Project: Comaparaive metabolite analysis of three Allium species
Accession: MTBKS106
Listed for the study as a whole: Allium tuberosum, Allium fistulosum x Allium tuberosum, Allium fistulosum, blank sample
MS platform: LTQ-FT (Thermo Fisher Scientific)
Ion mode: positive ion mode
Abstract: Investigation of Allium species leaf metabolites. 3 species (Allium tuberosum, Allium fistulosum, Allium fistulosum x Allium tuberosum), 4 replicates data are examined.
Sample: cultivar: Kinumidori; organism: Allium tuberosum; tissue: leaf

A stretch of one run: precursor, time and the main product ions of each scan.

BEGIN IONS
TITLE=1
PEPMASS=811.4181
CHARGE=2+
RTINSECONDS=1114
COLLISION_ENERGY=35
308.258 28
665.770 72
666.505 71
679.849 257
680.566 300
722.620 144
723.542 28
736.630 999
737.539 149
788.196 199
789.124 53
793.257 47
794.221 43
801.708 66
994.388 28
1065.443 61
1066.442 32
1164.523 144
1165.509 112
1166.677 38
1221.555 64
1222.549 39
END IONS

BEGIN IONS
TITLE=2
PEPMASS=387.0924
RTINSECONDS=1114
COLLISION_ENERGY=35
147.123 36
167.104 68
177.126 133
207.201 72
225.177 98
257.163 37
257.967 38
338.986 91
340.076 171
341.325 106
343.147 494
351.084 761
353.413 145
354.021 728
355.126 128
355.927 397
358.184 37
368.800 999
371.119 298
371.955 997
373.063 43
378.101 35
END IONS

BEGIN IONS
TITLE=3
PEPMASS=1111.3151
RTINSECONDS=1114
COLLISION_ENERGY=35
628.399 191
819.726 213
843.090 534
869.708 445
1011.714 709
1051.526 209
1052.773 999
1053.780 720
1080.227 82
1093.468 755
1096.175 860
END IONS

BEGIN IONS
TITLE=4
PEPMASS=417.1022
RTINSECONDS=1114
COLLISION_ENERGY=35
177.183 135
177.985 150
223.046 108
244.224 96
255.135 131
262.151 96
268.200 229
274.090 110
289.994 123
319.211 92
322.375 107
337.275 148
342.695 188
371.254 862
380.305 91
385.263 101
387.990 157
393.110 106
398.922 999
400.123 137
401.355 102
402.236 140
END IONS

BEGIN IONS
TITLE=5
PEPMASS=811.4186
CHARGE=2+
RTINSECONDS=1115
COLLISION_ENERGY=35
666.130 115
666.969 36
679.783 280
680.498 261
722.618 144
723.682 26
727.679 53
728.415 29
736.606 999
737.551 168
788.113 185
788.897 37
793.260 85
794.084 32
801.770 66
994.495 53
1065.477 71
1066.592 39
1164.567 157
1165.590 110
1221.651 66
1222.628 34
END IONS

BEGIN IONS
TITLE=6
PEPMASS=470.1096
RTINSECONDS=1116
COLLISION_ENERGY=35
177.134 142
211.077 43
251.133 757
283.114 51
306.000 231
339.124 24
340.996 908
380.156 999
395.001 60
412.058 45
451.342 30
452.090 62
END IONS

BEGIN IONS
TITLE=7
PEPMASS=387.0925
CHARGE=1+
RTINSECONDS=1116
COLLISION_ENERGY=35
167.121 118
177.139 88
206.950 43
225.027 80
256.995 37
297.191 35
338.984 117
340.047 119
341.135 41
343.072 309
350.903 657
352.947 92
354.075 642
355.194 125
355.907 375
356.879 47
366.930 64
368.120 151
368.935 762
371.098 156
371.929 999
377.813 36
END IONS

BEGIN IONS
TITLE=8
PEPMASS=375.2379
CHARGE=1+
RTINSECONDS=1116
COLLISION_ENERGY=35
164.106 53
194.811 29
213.200 272
231.060 29
261.017 33
271.088 51
272.973 31
285.114 36
297.065 34
303.147 33
307.953 999
315.132 31
317.112 38
329.003 136
334.090 59
339.143 63
353.299 49
357.100 379
358.248 41
359.137 39
366.165 69
366.854 60
END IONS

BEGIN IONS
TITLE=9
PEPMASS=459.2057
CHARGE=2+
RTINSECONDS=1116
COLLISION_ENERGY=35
146.049 58
157.211 110
182.094 81
185.147 224
259.121 146
286.138 101
358.799 43
367.154 151
367.772 44
368.734 241
407.100 143
415.832 490
428.066 92
436.356 630
450.571 999
451.220 204
552.038 231
553.015 49
651.091 65
716.086 47
733.062 216
736.164 46
END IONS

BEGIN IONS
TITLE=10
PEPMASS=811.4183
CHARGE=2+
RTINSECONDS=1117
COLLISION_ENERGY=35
308.288 33
666.102 109
679.820 232
680.432 238
681.074 83
722.700 117
723.648 31
727.612 32
728.247 39
736.576 999
737.521 198
788.104 204
789.024 45
793.393 102
994.453 34
1065.638 69
1066.607 39
1164.531 163
1165.539 124
1166.526 34
1221.547 52
1222.474 51
END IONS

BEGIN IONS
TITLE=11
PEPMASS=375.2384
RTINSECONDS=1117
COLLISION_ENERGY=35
164.174 36
178.156 32
195.068 32
213.141 209
230.938 34
261.088 32
273.089 80
284.992 67
297.163 71
301.112 50
303.112 50
308.143 999
309.261 67
317.163 32
329.219 90
331.670 33
338.364 40
340.147 34
343.228 43
357.227 278
359.035 94
365.703 35
END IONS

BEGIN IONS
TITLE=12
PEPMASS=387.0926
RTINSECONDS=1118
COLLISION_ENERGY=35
167.204 318
211.008 126
225.020 51
339.160 198
340.045 83
341.102 52
343.147 214
350.087 70
351.066 800
352.850 51
353.965 912
354.970 91
355.991 546
357.012 35
359.268 38
367.014 58
368.296 208
368.936 836
371.082 202
371.939 999
373.796 47
378.062 41
END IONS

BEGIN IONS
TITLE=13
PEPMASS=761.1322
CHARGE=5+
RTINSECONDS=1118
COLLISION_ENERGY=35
728.194 282
731.646 999
735.119 699
738.547 197
741.134 171
745.463 314
746.578 199
747.215 278
748.974 775
750.005 271
750.972 486
752.144 220
882.186 173
901.566 224
909.660 222
910.405 203
914.100 693
914.911 255
918.571 808
919.471 217
922.779 213
923.592 255
END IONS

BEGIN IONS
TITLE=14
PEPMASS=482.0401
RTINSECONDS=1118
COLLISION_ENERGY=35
144.134 31
161.001 26
251.059 26
319.248 68
325.220 27
331.095 58
350.096 42
352.168 54
360.040 38
378.823 84
417.969 28
419.066 23
422.415 40
423.058 162
435.821 88
440.449 113
441.054 999
446.069 92
458.209 35
463.292 293
464.125 352
472.720 26
END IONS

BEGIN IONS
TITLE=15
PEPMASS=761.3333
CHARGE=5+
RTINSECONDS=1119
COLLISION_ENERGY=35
728.336 205
731.640 999
735.282 687
737.597 215
738.786 251
740.367 164
741.397 200
743.728 258
745.070 355
745.786 361
747.029 512
748.001 222
748.845 727
749.714 210
750.669 777
886.956 261
902.026 213
909.820 231
914.505 864
918.434 868
919.165 440
923.010 380
END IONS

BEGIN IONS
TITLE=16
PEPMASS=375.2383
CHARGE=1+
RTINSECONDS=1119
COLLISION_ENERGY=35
165.082 38
213.155 123
272.307 42
273.046 39
299.158 39
302.155 37
307.958 999
309.062 34
309.752 55
315.262 48
318.990 52
328.997 84
330.087 51
333.933 86
339.158 68
345.122 63
346.991 58
352.045 39
352.747 48
354.437 36
357.060 313
358.672 91
END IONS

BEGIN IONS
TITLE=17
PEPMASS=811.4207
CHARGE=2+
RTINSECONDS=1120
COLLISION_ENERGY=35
308.080 41
666.128 213
666.940 48
680.086 686
680.989 167
722.600 165
728.109 70
736.322 875
737.084 999
788.156 283
789.202 52
793.237 112
794.149 45
801.714 86
994.464 53
1065.523 113
1066.573 65
1164.522 233
1165.516 174
1166.502 40
1221.593 101
1222.574 77
END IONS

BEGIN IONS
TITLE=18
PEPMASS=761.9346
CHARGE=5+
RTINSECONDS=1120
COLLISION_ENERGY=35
727.942 311
731.438 999
732.080 457
735.122 723
735.863 300
745.707 280
747.001 383
748.101 278
748.831 596
749.445 618
750.723 771
751.533 357
752.489 462
881.946 236
901.763 364
910.055 367
914.297 953
918.656 832
919.396 443
922.738 210
923.601 412
926.225 242
END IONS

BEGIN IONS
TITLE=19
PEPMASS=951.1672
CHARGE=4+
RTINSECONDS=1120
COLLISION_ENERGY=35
903.615 135
907.665 189
909.809 471
910.621 218
914.172 961
918.145 341
918.846 690
923.506 255
926.843 151
927.789 150
928.921 218
930.428 285
931.407 270
932.285 181
933.426 164
934.222 465
935.277 207
936.072 999
936.903 184
937.964 657
938.740 302
940.200 224
END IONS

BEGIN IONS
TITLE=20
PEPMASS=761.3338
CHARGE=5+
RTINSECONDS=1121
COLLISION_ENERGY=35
727.882 200
731.522 956
735.151 999
738.727 332
741.371 183
746.928 410
747.718 219
748.773 877
749.435 366
750.776 709
752.257 193
882.142 178
887.157 203
902.242 159
905.757 199
909.672 233
914.086 676
914.910 284
918.620 768
923.151 271
925.940 139
927.137 180
END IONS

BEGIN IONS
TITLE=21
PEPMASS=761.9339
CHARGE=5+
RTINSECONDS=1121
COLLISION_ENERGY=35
728.212 195
731.770 999
735.317 834
739.125 166
741.155 181
745.400 418
746.256 176
747.174 193
748.905 793
749.616 309
750.780 733
751.809 211
752.559 321
901.956 331
909.824 213
912.917 159
914.228 519
915.031 292
918.559 692
919.300 350
922.907 226
923.739 300
END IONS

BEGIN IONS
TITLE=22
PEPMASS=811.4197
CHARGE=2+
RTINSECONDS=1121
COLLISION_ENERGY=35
308.296 30
666.073 124
680.065 458
681.026 87
722.664 142
727.654 50
736.626 999
737.460 195
788.143 159
789.081 38
793.188 56
794.091 46
801.708 67
994.377 32
995.520 27
1065.476 75
1066.522 43
1164.596 173
1165.539 104
1166.596 32
1221.589 77
1222.562 49
END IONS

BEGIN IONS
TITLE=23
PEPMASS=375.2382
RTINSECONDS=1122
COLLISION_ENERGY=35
163.904 42
213.053 52
254.987 31
272.828 44
277.237 56
285.033 88
286.110 39
291.266 55
301.031 31
303.214 36
308.069 999
311.293 85
315.076 113
329.101 99
339.227 42
346.753 68
348.278 57
356.870 207
358.087 64
358.990 63
361.154 46
365.955 85
END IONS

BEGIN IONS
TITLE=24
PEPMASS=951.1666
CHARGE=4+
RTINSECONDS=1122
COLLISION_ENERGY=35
897.210 94
898.164 91
903.005 109
908.019 139
909.604 213
913.807 162
914.471 623
918.665 999
922.734 205
923.586 174
924.615 106
927.182 108
928.052 89
929.183 97
931.250 203
932.053 176
933.264 105
934.170 282
935.608 366
936.291 461
938.046 564
939.976 114
END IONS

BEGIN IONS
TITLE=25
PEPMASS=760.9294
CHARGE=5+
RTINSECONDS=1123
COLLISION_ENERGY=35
726.232 256
727.934 270
731.386 584
732.047 486
734.773 527
735.470 599
738.443 197
741.115 322
743.426 210
745.111 279
747.235 510
748.573 484
749.257 917
750.730 962
752.218 283
882.136 227
886.491 211
905.706 208
909.785 340
914.261 639
918.807 999
923.285 476
END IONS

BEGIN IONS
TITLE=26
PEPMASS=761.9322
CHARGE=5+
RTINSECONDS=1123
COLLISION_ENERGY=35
728.220 343
731.478 640
732.159 327
735.323 685
738.460 180
741.363 238
745.150 228
746.090 295
746.893 165
747.581 167
748.880 728
749.664 195
750.878 808
752.533 565
882.344 234
901.836 249
909.708 252
914.290 464
915.045 197
918.713 999
919.670 235
923.404 345
END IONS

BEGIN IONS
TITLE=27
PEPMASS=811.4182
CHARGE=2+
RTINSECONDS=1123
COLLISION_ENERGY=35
666.073 235
667.024 55
679.832 439
680.473 446
722.680 204
723.455 57
728.095 78
736.307 899
737.035 999
788.063 285
789.028 86
793.188 131
794.074 83
802.159 87
994.507 55
1065.526 117
1066.523 76
1164.602 243
1165.583 170
1166.577 51
1221.566 107
1222.693 70
END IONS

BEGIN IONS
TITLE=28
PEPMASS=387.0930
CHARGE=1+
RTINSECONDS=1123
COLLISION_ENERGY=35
167.093 679
177.118 148
193.168 88
207.232 97
211.071 206
224.254 44
225.200 107
323.161 118
325.150 300
338.982 110
340.021 99
341.159 51
343.215 83
350.173 58
350.993 663
353.987 743
355.278 120
355.925 359
368.146 119
368.871 862
371.092 155
371.949 999
END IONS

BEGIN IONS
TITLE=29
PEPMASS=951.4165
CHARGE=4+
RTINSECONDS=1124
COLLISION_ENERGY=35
892.548 70
905.207 89
907.509 174
908.330 71
909.931 420
911.445 95
914.051 234
914.747 178
918.713 999
921.045 139
922.269 123
923.116 99
925.389 190
926.152 125
927.310 161
929.539 122
931.652 346
933.638 235
934.423 74
935.776 480
936.557 188
938.129 590
END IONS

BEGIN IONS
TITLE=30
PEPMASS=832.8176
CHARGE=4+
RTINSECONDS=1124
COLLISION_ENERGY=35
795.738 165
797.990 242
800.471 284
804.842 312
817.048 236
817.803 240
819.467 128
821.769 562
1013.868 212
1014.812 130
1019.834 236
1020.497 124
1023.184 391
1029.116 999
1052.071 150
1057.785 197
1066.514 330
1067.179 428
1072.253 272
1073.044 456
1078.012 539
1078.757 169
END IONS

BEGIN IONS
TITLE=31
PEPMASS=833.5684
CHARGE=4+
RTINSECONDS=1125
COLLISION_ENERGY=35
792.922 191
800.336 493
804.908 275
817.417 554
820.268 225
821.820 999
1019.762 337
1020.631 238
1022.892 237
1023.807 270
1028.818 575
1029.523 854
1057.844 212
1060.806 252
1066.483 294
1067.250 347
1071.819 194
1072.495 410
1073.234 590
1077.505 197
1078.201 703
1078.983 193
END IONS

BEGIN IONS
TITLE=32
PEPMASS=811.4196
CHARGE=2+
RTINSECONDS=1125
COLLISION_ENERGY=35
666.080 207
680.094 793
681.031 196
722.632 180
723.515 41
728.104 81
736.377 999
737.052 939
737.976 48
788.087 323
789.122 73
793.239 116
794.092 84
801.723 83
994.491 64
1065.495 145
1066.597 59
1164.557 273
1165.554 164
1166.667 45
1221.519 101
1222.561 81
END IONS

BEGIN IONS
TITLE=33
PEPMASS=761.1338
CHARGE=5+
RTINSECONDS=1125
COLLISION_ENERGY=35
727.913 154
731.591 999
735.104 675
738.792 270
739.983 136
741.022 181
745.557 171
747.084 338
748.168 343
749.075 647
750.313 144
751.008 327
751.925 193
886.823 207
901.799 171
909.958 230
913.998 391
914.663 305
918.561 628
919.343 267
922.429 162
923.237 279
END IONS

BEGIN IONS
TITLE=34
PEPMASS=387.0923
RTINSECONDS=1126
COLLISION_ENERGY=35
167.125 636
177.108 95
193.139 90
211.058 165
225.237 86
306.946 64
323.164 59
325.190 225
339.079 127
339.966 65
340.960 57
343.096 99
351.059 584
352.907 63
353.983 717
355.216 80
355.899 400
357.051 68
368.335 239
368.951 697
371.041 205
371.887 999
END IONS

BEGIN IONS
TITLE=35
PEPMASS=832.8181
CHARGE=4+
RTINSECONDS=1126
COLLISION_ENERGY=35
793.477 148
795.895 158
800.388 251
804.739 154
805.403 149
814.983 162
817.500 385
821.688 366
1013.616 168
1017.242 167
1019.882 329
1020.896 186
1022.843 187
1023.663 158
1029.118 999
1060.634 162
1066.758 539
1067.627 149
1072.369 487
1073.210 456
1078.014 350
1078.751 337
END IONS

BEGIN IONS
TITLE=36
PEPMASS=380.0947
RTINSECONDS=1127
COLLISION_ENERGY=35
131.139 21
177.108 45
209.073 102
233.923 43
251.070 999
305.049 119
311.965 383
362.085 22
END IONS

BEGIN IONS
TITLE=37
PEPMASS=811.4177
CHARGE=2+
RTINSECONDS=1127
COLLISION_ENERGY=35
308.253 26
666.124 129
666.974 32
679.853 280
680.574 261
722.577 124
727.695 36
736.630 999
737.529 173
787.864 104
788.608 127
793.178 73
794.102 59
802.181 60
994.454 51
1065.489 66
1066.583 47
1164.522 171
1165.549 85
1166.664 43
1221.537 52
1222.658 53
END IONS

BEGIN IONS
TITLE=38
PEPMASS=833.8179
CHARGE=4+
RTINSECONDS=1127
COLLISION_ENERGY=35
793.961 252
796.095 208
800.493 363
804.951 389
817.437 494
820.171 203
821.648 545
977.134 169
1013.717 200
1019.744 335
1023.226 368
1024.153 211
1029.057 999
1029.969 490
1060.867 209
1063.473 164
1066.834 439
1067.530 163
1071.783 169
1072.636 542
1073.432 358
1077.986 612
END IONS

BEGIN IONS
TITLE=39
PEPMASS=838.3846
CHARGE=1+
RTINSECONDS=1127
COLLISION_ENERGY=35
618.267 78
647.259 63
658.349 78
664.368 64
674.285 68
681.362 60
682.422 66
691.320 88
709.376 171
710.240 62
761.289 65
776.339 142
793.379 772
794.437 134
796.246 65
803.539 212
804.365 155
810.385 936
811.464 177
820.378 652
821.380 999
822.429 143
END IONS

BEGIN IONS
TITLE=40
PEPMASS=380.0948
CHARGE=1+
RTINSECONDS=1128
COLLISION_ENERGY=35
177.145 48
209.038 114
233.944 42
251.013 999
305.107 103
311.974 137
END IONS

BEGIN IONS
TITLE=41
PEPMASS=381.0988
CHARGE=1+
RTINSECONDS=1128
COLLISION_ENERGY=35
131.089 28
143.010 22
177.120 51
178.103 30
208.962 118
209.947 87
234.011 26
234.994 37
250.985 575
252.010 999
305.164 43
306.130 139
312.019 53
313.070 128
363.126 39
END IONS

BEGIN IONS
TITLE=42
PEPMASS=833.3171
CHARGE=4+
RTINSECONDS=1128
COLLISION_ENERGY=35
800.103 155
804.795 378
817.494 653
819.927 216
821.718 281
1011.750 147
1013.942 217
1019.671 260
1020.583 188
1022.993 485
1023.838 270
1029.044 999
1029.937 413
1060.508 242
1061.417 167
1066.575 454
1067.350 443
1072.033 196
1072.725 516
1073.564 202
1077.652 218
1078.469 887
END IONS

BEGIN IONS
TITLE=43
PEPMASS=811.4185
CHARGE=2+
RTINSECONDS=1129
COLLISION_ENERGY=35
666.100 108
679.861 265
680.572 253
722.411 66
723.052 75
727.740 40
728.602 22
736.616 999
737.470 169
787.847 91
788.507 110
793.174 65
794.094 49
801.843 63
994.483 30
1065.471 63
1066.497 32
1164.565 141
1165.563 92
1166.639 26
1221.581 57
1222.674 47
END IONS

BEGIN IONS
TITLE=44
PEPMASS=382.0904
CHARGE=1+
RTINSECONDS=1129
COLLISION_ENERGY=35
143.133 22
177.163 36
179.031 25
209.021 34
210.005 27
210.945 107
236.030 42
251.032 236
252.088 339
253.010 999
306.115 51
307.023 109
314.072 76
364.114 24
END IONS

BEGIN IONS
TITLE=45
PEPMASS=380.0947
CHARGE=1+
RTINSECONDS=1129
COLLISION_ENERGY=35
177.102 40
208.937 138
234.008 44
251.027 999
305.090 112
312.030 47
END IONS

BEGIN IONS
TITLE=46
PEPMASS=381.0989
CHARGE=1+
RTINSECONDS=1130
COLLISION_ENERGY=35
131.126 22
176.982 52
178.046 21
208.989 113
210.062 91
233.903 28
235.027 42
251.094 715
252.042 999
305.037 55
306.025 135
313.024 46
363.078 25
END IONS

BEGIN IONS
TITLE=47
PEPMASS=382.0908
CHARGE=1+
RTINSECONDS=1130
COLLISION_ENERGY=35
112.062 23
143.052 23
176.974 29
179.131 24
209.009 33
210.185 31
211.128 116
235.963 45
251.095 198
252.142 328
253.103 999
306.189 32
307.115 129
314.034 48
364.051 35
END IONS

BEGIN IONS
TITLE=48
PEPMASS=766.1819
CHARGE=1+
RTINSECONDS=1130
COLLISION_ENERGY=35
265.073 226
326.871 134
372.957 124
408.386 134
427.147 114
432.174 141
434.034 717
461.021 142
538.626 109
574.189 116
603.445 114
630.073 156
669.115 129
675.925 373
690.086 841
698.777 201
702.554 192
720.299 396
743.989 350
748.162 999
749.144 382
758.430 129
END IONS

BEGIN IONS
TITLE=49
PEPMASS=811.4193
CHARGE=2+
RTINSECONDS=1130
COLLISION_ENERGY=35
666.077 113
679.819 229
680.430 232
681.100 94
722.638 117
727.712 38
736.623 999
737.530 151
788.101 160
789.164 36
792.839 32
793.571 70
794.593 25
801.702 48
994.470 33
1065.498 68
1066.545 43
1164.533 153
1165.525 105
1166.563 27
1221.570 63
1222.585 38
END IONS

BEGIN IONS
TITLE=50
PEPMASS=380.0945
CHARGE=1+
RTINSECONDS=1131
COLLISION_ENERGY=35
177.097 45
209.084 114
233.996 49
250.995 999
305.088 100
312.053 28
362.108 26
END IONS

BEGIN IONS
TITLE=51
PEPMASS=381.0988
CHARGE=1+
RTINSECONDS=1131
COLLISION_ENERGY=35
112.046 24
131.054 22
177.055 36
178.043 24
208.991 104
209.965 73
234.160 23
235.047 26
251.050 576
252.126 999
305.092 37
305.990 148
313.105 29
363.085 35
END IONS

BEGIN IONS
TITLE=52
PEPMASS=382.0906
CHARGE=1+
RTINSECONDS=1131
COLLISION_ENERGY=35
111.982 21
143.094 22
177.044 30
179.143 24
209.077 38
210.036 39
211.036 130
236.041 44
251.061 248
252.121 427
253.020 999
306.149 58
307.128 119
314.052 23
364.110 23
END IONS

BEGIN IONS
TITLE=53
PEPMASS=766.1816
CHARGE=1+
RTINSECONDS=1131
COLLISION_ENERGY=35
325.052 109
351.405 132
387.220 224
419.293 109
434.034 815
513.250 148
551.123 167
565.439 162
570.572 161
585.235 226
587.547 343
597.065 121
618.150 146
634.190 249
636.247 161
702.501 153
714.474 278
730.164 254
746.397 333
747.290 951
748.101 999
749.191 491
END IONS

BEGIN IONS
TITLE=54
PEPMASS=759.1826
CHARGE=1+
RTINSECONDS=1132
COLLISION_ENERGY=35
251.096 96
305.127 27
380.059 999
END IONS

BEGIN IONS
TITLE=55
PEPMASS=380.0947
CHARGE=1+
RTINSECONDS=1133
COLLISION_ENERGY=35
177.012 52
208.995 127
234.070 45
251.024 999
305.131 122
362.116 22
END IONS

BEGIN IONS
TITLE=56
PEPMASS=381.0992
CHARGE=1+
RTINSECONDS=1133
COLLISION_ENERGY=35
131.159 24
177.070 37
178.104 33
208.953 99
210.065 83
234.006 33
235.031 38
251.004 615
252.128 999
305.015 38
306.025 156
363.101 39
END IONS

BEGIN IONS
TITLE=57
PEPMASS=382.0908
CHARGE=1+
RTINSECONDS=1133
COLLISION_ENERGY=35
177.092 34
179.010 25
208.948 27
209.930 22
211.012 121
235.894 56
251.064 175
252.152 268
253.051 999
288.975 21
306.249 31
307.129 116
END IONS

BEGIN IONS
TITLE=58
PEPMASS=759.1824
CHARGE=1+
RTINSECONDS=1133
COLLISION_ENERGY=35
250.997 75
305.105 20
380.026 999
END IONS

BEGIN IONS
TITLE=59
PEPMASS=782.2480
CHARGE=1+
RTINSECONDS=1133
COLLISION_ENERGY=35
297.153 98
402.048 112
403.200 279
433.987 418
435.988 98
492.344 95
602.247 106
619.307 173
651.818 115
653.080 98
664.314 110
708.395 117
748.671 185
751.102 101
752.402 136
753.209 269
754.607 273
761.962 144
763.110 288
764.088 999
765.946 163
769.047 160
END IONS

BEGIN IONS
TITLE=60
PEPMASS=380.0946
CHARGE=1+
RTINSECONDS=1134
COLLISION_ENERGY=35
177.087 45
209.033 117
233.980 42
251.062 999
305.100 109
362.108 21
END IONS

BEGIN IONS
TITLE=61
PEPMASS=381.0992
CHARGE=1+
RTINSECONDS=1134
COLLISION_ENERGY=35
131.126 25
177.178 29
178.062 34
209.033 114
210.103 61
234.912 41
250.989 583
252.056 999
287.898 31
305.039 37
306.019 155
363.179 43
END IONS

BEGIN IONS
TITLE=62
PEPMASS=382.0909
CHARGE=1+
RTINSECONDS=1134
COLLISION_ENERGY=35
112.123 21
177.046 23
210.061 26
211.119 133
236.016 37
251.138 120
252.193 198
253.030 999
306.234 26
307.041 119
314.078 20
END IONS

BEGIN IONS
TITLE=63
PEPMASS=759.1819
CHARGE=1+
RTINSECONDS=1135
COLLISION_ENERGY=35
250.918 81
305.192 22
380.050 999
END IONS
